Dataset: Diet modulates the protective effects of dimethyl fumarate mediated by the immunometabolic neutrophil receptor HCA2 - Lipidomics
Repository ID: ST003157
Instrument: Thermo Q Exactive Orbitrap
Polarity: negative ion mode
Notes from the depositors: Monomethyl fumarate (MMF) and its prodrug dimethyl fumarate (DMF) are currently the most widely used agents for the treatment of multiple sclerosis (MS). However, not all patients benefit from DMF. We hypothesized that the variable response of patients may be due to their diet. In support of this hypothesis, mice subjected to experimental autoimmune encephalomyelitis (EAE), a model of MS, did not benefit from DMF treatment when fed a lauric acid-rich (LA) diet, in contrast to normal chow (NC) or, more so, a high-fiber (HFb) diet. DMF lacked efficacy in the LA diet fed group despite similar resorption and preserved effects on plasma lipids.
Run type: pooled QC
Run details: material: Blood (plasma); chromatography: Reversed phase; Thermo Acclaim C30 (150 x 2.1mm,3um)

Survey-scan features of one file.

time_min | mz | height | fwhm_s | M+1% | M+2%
22.86 | 882.6469 | 3.0e4 | 35 | 54 | -
22.88 | 1163.8083 | 2.7e4 | 61 | - | -
22.88 | 1390.2093 | 2.7e4 | 51 | - | -
22.88 | 694.4008 | 2.7e4 | 61 | - | -
22.94 | 1002.8105 | 3.4e4 | 273 | - | -
23.01 | 698.8743 | 5.7e4 | 169 | - | -
23.10 | 459.3278 | 6.5e4 | 382 | - | -
23.10 | 828.8519 | 3.7e4 | 56 | - | -
23.10 | 699.4804 | 3.1e4 | 178 | - | -
23.12 | 1127.9015 | 3.8e4 | 56 | 64 | -
23.12 | 668.3665 | 3.6e4 | 14 | - | -
23.12 | 1267.0542 | 3.0e4 | 288 | - | -
23.12 | 910.6787 | 2.8e4 | 47 | - | -
23.15 | 1106.8032 | 2.7e4 | 126 | - | -
23.20 | 1389.2072 | 3.5e4 | 114 | - | -
23.22 | 1202.7836 | 2.7e4 | 36 | - | -
23.25 | 1068.7973 | 6.1e4 | 296 | - | -
23.46 | 1098.8666 | 2.9e4 | 13 | - | -
23.48 | 1150.7996 | 3.2e4 | 84 | - | -
23.51 | 1100.8010 | 2.7e4 | 49 | - | -
23.56 | 1446.2713 | 2.9e4 | 173 | - | -
23.56 | 1109.8978 | 2.8e4 | 80 | - | -
23.58 | 971.8330 | 3.1e4 | 77 | - | -
23.61 | 769.0901 | 7.0e4 | 294 | - | -
23.61 | 851.0936 | 3.3e4 | 251 | - | -
23.63 | 848.8666 | 3.5e4 | 258 | - | -
23.63 | 1173.8024 | 2.8e4 | 69 | - | -
23.63 | 1005.8263 | 2.8e4 | 73 | - | -
23.70 | 920.8060 | 4.8e4 | 225 | - | -
23.73 | 760.8630 | 4.1e4 | 86 | - | -
23.75 | 646.9414 | 3.2e4 | 159 | - | -
23.75 | 1107.8076 | 2.8e4 | 103 | - | -
23.77 | 1390.2080 | 3.3e4 | 47 | 44 | -
23.82 | 851.8241 | 2.9e4 | 168 | - | -
23.84 | 987.0695 | 2.8e4 | 276 | - | -
23.86 | 823.8691 | 4.2e4 | 389 | - | -
23.86 | 453.9269 | 2.7e4 | 601 | - | -
23.89 | 687.8928 | 4.6e4 | 427 | - | -
23.89 | 919.0816 | 3.1e4 | 319 | - | -
23.89 | 1112.8232 | 3.1e4 | 112 | - | -
23.89 | 919.8123 | 2.8e4 | 217 | - | -
23.91 | 1066.8073 | 3.8e4 | 37 | - | -
23.91 | 1340.7493 | 3.3e4 | 90 | - | -
23.91 | 1240.0255 | 3.2e4 | 105 | 74 | -
23.91 | 964.8260 | 3.0e4 | 229 | - | -
23.97 | 1166.7940 | 3.1e4 | 92 | - | -
23.97 | 1231.7934 | 2.9e4 | 42 | - | -
24.02 | 782.9151 | 4.5e4 | 341 | - | -
24.04 | 1192.9891 | 5.3e4 | 235 | - | -
24.04 | 650.3640 | 3.1e4 | 29 | - | -
24.04 | 728.5101 | 2.8e4 | 21 | - | -
24.04 | 761.4951 | 2.7e4 | 30 | - | -
24.04 | 643.8521 | 2.7e4 | 23 | - | -
24.04 | 659.3981 | 2.7e4 | 48 | - | -
24.06 | 908.8615 | 3.5e4 | 239 | - | -
24.11 | 1003.8338 | 4.4e4 | 70 | - | -
24.13 | 1210.9924 | 3.0e4 | 264 | - | -
24.13 | 492.9163 | 3.0e4 | 254 | - | -
24.18 | 692.8753 | 2.8e4 | 63 | - | -
24.22 | 1136.7859 | 5.5e4 | 257 | 35 | 55
24.22 | 768.9013 | 4.8e4 | 222 | - | -
24.22 | 894.8446 | 4.7e4 | 106 | - | -
24.22 | 930.8350 | 4.3e4 | 196 | - | -
24.22 | 934.8235 | 3.8e4 | 222 | - | -
24.25 | 969.8397 | 5.3e4 | 70 | - | -
24.25 | 867.8576 | 4.7e4 | 47 | - | -
24.25 | 714.9289 | 4.3e4 | 216 | - | -
24.25 | 753.8546 | 3.8e4 | 92 | - | -
24.30 | 765.8762 | 5.9e4 | 73 | - | -
24.30 | 772.8850 | 3.7e4 | 206 | - | -
24.30 | 1306.1155 | 3.4e4 | 64 | - | -
24.30 | 1239.0216 | 3.3e4 | 93 | - | -
24.30 | 1098.8076 | 3.0e4 | 81 | - | -
24.34 | 755.8808 | 4.7e4 | 316 | - | -
24.34 | 1265.9841 | 2.9e4 | 126 | - | -
24.37 | 1030.8215 | 4.0e4 | 58 | - | -
24.39 | 1082.8131 | 3.1e4 | 233 | - | -
24.39 | 896.8388 | 3.1e4 | 91 | - | -
24.43 | 1044.8363 | 3.4e4 | 121 | - | -
24.46 | 991.8110 | 2.9e4 | 46 | - | -
24.48 | 1032.8133 | 3.6e4 | 65 | - | -
24.48 | 767.8690 | 3.1e4 | 128 | - | -
24.48 | 1207.7957 | 2.9e4 | 53 | - | -
24.51 | 1163.8066 | 3.0e4 | 175 | - | -
24.51 | 835.8575 | 2.9e4 | 166 | - | -
24.55 | 1107.8059 | 2.9e4 | 38 | - | -
24.58 | 826.8575 | 5.0e4 | 250 | - | -
24.58 | 619.9051 | 4.7e4 | 254 | - | -
24.58 | 1037.8274 | 3.7e4 | 52 | - | -
24.58 | 923.8238 | 2.7e4 | 56 | - | -
24.60 | 807.8836 | 5.7e4 | 305 | - | -
24.60 | 988.7923 | 4.1e4 | 254 | - | -
24.63 | 1122.7686 | 6.2e4 | 407 | 30 | -
24.63 | 690.8826 | 4.7e4 | 99 | - | -
24.63 | 1418.2413 | 3.0e4 | 58 | - | -
24.63 | 1218.7849 | 2.9e4 | 90 | - | -
24.63 | 1098.8671 | 2.9e4 | 28 | - | -
24.65 | 1278.0850 | 3.5e4 | 87 | 62 | -
24.65 | 1211.9945 | 3.3e4 | 104 | - | -
24.67 | 1054.7821 | 7.7e4 | 386 | - | -
